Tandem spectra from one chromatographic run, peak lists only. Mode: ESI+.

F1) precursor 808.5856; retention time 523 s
86.096 3
146.983 15
184.073 100
185.078 6
601.520 4
623.503 8
624.511 4
625.514 3
627.535 4
747.495 8
748.498 6
780.553 2
806.565 15
808.585 10

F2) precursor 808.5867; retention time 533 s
146.981 15
147.984 2
184.073 100
185.076 5
601.516 5
602.525 3
603.530 2
623.501 12
624.505 6
627.538 5
747.490 16
748.497 6
749.512 4
806.567 27
808.586 14

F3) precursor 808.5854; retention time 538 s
86.098 2
124.998 3
146.981 20
164.993 2
184.073 100
185.075 7
601.520 5
602.524 2
603.524 3
623.500 11
624.506 5
625.516 4
627.531 4
747.495 14
748.495 6
749.510 3
806.567 17
808.587 19

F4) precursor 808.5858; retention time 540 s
86.099 2
146.981 19
184.073 100
185.076 5
601.524 5
623.502 10
624.505 4
625.515 4
626.518 3
627.531 4
747.496 10
748.497 6
749.510 3
806.566 18
808.585 16

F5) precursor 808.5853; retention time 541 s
86.096 3
124.996 2
146.982 16
184.073 100
185.077 6
601.521 7
602.523 2
603.530 2
623.504 12
624.504 7
625.516 3
627.536 3
747.494 11
748.500 5
749.518 3
806.569 18
808.581 13

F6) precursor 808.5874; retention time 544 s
146.981 21
184.073 100
185.076 5
601.522 4
602.521 3
623.499 9
624.500 5
625.513 4
627.535 4
747.499 7
748.492 6
749.503 4
806.569 15
808.584 15

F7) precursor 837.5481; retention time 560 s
146.979 7
184.073 100
185.079 4
239.238 7
265.247 4
313.271 4
575.510 10
576.509 5
577.520 78
578.521 30
579.530 8
627.523 4
721.476 4
780.553 7
781.561 5
782.561 7

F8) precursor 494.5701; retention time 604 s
462.430 5
492.545 11
494.566 100

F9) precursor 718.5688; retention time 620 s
184.073 100
185.075 6
282.279 11
306.276 7
308.295 10
551.493 4
575.505 14
576.513 6
577.517 7
578.537 4
601.535 3
623.498 8
718.577 11

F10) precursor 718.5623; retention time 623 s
184.036 4
184.073 100
185.076 6
282.279 14
306.278 5
308.297 10
309.298 4
313.273 4
339.293 7
575.503 15
576.505 3
577.512 8
578.532 3
600.508 3
601.514 7
603.544 5
621.484 3

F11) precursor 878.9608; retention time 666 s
117.092 75
175.134 86
186.123 58
215.148 55
233.176 57
409.769 68
438.285 72
467.308 100
467.809 61
496.330 88
505.339 56
525.349 82
525.857 69
554.377 92
554.873 80
583.393 70
612.414 94
641.435 62

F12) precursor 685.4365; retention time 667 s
683.441 8
685.435 100

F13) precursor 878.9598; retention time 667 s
117.090 39
186.125 46
215.147 39
307.260 37
380.241 44
409.263 64
438.287 94
438.788 38
467.313 67
496.330 100
496.830 72
505.329 37
525.355 80
554.372 79
554.867 48
583.392 63
641.433 38
795.539 44

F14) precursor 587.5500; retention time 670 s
558.012 4
587.549 100

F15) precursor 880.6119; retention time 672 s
117.090 10
186.124 10
307.261 11
409.267 11
409.771 8
438.288 10
467.312 16
467.807 8
496.331 12
525.351 9
554.376 12
554.874 8
563.372 8
583.391 12
612.419 8
641.438 10
699.478 8
880.608 100

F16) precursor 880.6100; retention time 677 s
99.081 8
157.125 5
186.122 7
380.246 6
409.265 8
438.286 8
438.790 6
447.294 7
467.309 12
467.808 6
496.331 9
525.350 12
583.400 8
621.418 6
641.439 7
670.454 8
699.469 5
880.608 100

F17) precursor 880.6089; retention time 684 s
157.118 6
409.263 8
438.291 11
447.290 8
467.314 10
496.332 10
525.353 8
525.852 12
554.371 14
554.875 7
583.390 7
612.420 12
612.916 7
641.434 8
737.500 8
795.551 6
853.579 6
880.610 100

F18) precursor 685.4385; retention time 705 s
553.337 2
685.437 100

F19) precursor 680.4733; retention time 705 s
467.304 15
495.267 88
496.269 35
496.331 14
525.347 21
551.330 98
552.331 47
554.371 19
607.391 100
608.398 38
641.444 16
663.450 56
664.456 27
677.490 21
680.466 48

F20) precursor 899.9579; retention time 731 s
117.089 5
175.134 7
307.262 8
409.264 8
438.290 9
467.311 8
467.813 7
496.335 10
496.832 6
525.351 13
554.371 9
583.391 9
583.891 8
612.414 6
641.429 5
670.447 6
737.501 5
899.956 100

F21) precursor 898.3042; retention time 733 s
117.091 65
157.116 36
186.124 35
307.263 37
409.259 40
438.287 60
467.306 100
496.331 49
525.351 48
554.371 42
554.868 51
583.391 54
612.411 37
641.435 37
641.940 45
699.479 38
699.981 35
853.581 48

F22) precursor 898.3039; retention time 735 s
186.124 59
244.168 60
307.265 56
409.268 81
438.289 71
438.786 44
447.286 52
467.309 100
496.330 77
525.353 79
525.853 58
554.378 90
554.878 52
612.414 57
612.922 55
641.441 45
737.516 46
853.590 48

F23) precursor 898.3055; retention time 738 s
117.091 48
157.122 78
233.178 48
307.266 61
409.269 92
438.289 70
447.294 70
467.310 100
496.331 58
496.830 50
505.337 47
525.352 75
554.368 50
583.392 89
641.433 47
641.945 45
737.507 48
853.580 48

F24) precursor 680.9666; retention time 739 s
351.225 6
438.289 12
447.293 6
458.304 5
467.307 10
467.809 8
496.330 9
496.832 9
525.351 12
525.851 8
554.365 6
554.879 6
583.392 11
612.415 15
612.910 6
621.413 6
679.459 9
680.967 100

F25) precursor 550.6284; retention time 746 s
550.629 100

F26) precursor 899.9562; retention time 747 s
117.091 6
244.168 6
307.264 7
380.246 6
409.268 8
438.287 9
438.788 6
447.300 6
467.308 12
467.811 7
525.352 11
525.856 7
554.373 8
583.394 10
583.897 6
612.413 5
641.437 6
899.957 100

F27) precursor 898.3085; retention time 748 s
117.091 56
175.134 47
186.124 43
380.245 78
409.262 45
409.764 42
438.288 67
447.299 46
467.309 38
467.808 68
496.332 96
496.835 87
525.353 82
554.374 100
583.403 51
612.413 66
612.911 38
641.431 54

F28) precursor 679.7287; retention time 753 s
117.092 43
215.151 33
233.173 34
351.226 39
380.255 40
409.772 32
416.273 30
438.289 65
447.295 33
467.304 81
496.333 100
525.347 53
554.379 66
583.393 38
583.896 35
612.418 54
621.421 35
641.433 42

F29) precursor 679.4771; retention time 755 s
380.251 45
409.278 60
409.767 63
435.290 76
438.291 82
447.294 56
467.309 44
467.806 55
496.324 77
496.833 67
505.337 57
525.351 53
554.375 100
554.864 51
583.395 53
583.898 61
641.446 50
670.455 60

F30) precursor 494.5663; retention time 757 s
242.284 6
494.567 100

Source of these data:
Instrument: maXis
Sample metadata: run type: blank; method: no injection blank
Title: GFOP - Food - Plate15 grain
